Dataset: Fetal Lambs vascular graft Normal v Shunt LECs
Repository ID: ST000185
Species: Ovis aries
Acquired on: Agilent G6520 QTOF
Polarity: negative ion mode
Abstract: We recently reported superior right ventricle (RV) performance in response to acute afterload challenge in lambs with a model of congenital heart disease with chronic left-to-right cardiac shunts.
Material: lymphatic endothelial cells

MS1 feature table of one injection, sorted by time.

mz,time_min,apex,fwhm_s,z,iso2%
258.918,34.12,1.1e3,13,-,-
223.021,34.12,8.8e2,31,-,-
544.960,34.12,8.8e2,12,-,-
235.182,34.15,1.1e3,9,-,-
165.002,34.15,9.3e2,6,-,-
305.217,34.18,1.5e3,4,-,-
243.968,34.18,1.5e3,74,-,-
291.199,34.18,1.3e3,11,-,-
220.924,34.20,8.9e2,43,-,-
170.833,34.23,1.4e3,72,-,-
396.855,34.23,1.1e3,43,-,-
186.966,34.23,9.1e2,10,-,-
336.899,34.23,8.8e2,16,-,-
161.003,34.25,9.0e2,30,-,-
304.986,34.27,1.7e3,45,-,-
222.027,34.27,9.2e2,23,-,-
291.197,34.28,1.5e3,10,-,-
280.238,34.28,9.2e2,11,-,-
249.973,34.30,1.1e3,25,-,-
422.847,34.30,9.8e2,28,-,-
352.851,34.32,1.1e3,40,-,-
339.203,34.32,1.1e3,20,-,-
116.072,34.33,1.1e3,80,-,-
436.868,34.33,9.5e2,8,-,-
186.968,34.33,9.3e2,18,-,-
1186.149,34.33,8.5e2,269,-,-
363.010,34.33,8.3e2,33,-,-
496.887,34.33,8.1e2,13,-,-
187.009,34.37,1.3e3,23,-,-
286.912,34.37,9.6e2,27,-,-
470.888,34.37,8.0e2,12,-,-
121.035,34.38,1.3e3,56,-,-
230.985,34.38,8.8e2,59,-,-
396.213,34.38,8.7e2,8,-,-
223.024,34.38,8.4e2,20,-,-
472.877,34.40,8.4e2,10,-,-
277.207,34.42,1.1e3,5,-,-
165.000,34.42,9.9e2,14,-,-
208.932,34.42,9.2e2,8,-,-
297.242,34.42,9.0e2,32,-,-
